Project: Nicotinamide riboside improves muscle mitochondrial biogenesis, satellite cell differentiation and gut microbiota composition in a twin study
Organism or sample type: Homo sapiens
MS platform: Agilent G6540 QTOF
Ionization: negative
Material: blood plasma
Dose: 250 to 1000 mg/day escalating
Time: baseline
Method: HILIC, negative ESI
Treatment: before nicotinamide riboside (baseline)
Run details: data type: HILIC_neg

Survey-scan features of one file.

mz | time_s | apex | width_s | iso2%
470.998 | 96 | 1.1e3 | 31 | -
437.000 | 96 | 9.9e2 | 10 | -
410.997 | 96 | 8.7e2 | 4 | -
657.003 | 96 | 8.4e2 | 25 | -
747.006 | 96 | 8.3e2 | 10 | -
544.996 | 96 | 8.3e2 | 4 | -
620.996 | 96 | 8.3e2 | 6 | -
713.003 | 96 | 7.9e2 | 28 | -
373.000 | 96 | 7.8e2 | 12 | -
539.000 | 97 | 1.1e3 | 8 | -
537.001 | 97 | 9.9e2 | 16 | -
784.998 | 97 | 8.3e2 | 2 | -
711.003 | 97 | 7.6e2 | 14 | -
430.998 | 97 | 9.2e2 | 12 | -
538.996 | 97 | 8.6e2 | 4 | -
292.986 | 97 | 8.3e2 | 16 | -
472.998 | 98 | 1.1e3 | 86 | -
566.998 | 98 | 1.0e3 | 12 | -
426.991 | 98 | 9.9e2 | 8 | -
506.995 | 98 | 9.9e2 | 7 | -
368.987 | 98 | 9.5e2 | 9 | -
802.995 | 98 | 7.9e2 | 7 | -
799.004 | 98 | 7.8e2 | 18 | -
1051.009 | 98 | 7.5e2 | 3 | -
735.006 | 98 | 7.4e2 | 9 | -
294.982 | 98 | 1.1e3 | 6 | -
568.999 | 98 | 9.7e2 | 32 | -
787.001 | 98 | 8.7e2 | 13 | -
763.017 | 98 | 8.3e2 | 6 | -
727.004 | 98 | 7.9e2 | 50 | -
662.996 | 98 | 7.8e2 | 9 | -
352.987 | 98 | 7.6e2 | 6 | -
405.001 | 98 | 7.5e2 | 9 | -
417.001 | 99 | 1.0e3 | 12 | -
673.001 | 99 | 9.2e2 | 47 | -
302.992 | 99 | 8.9e2 | 23 | -
567.006 | 99 | 8.9e2 | 5 | -
751.007 | 99 | 8.8e2 | 7 | -
320.998 | 99 | 7.9e2 | 4 | -
560.998 | 99 | 7.9e2 | 10 | -
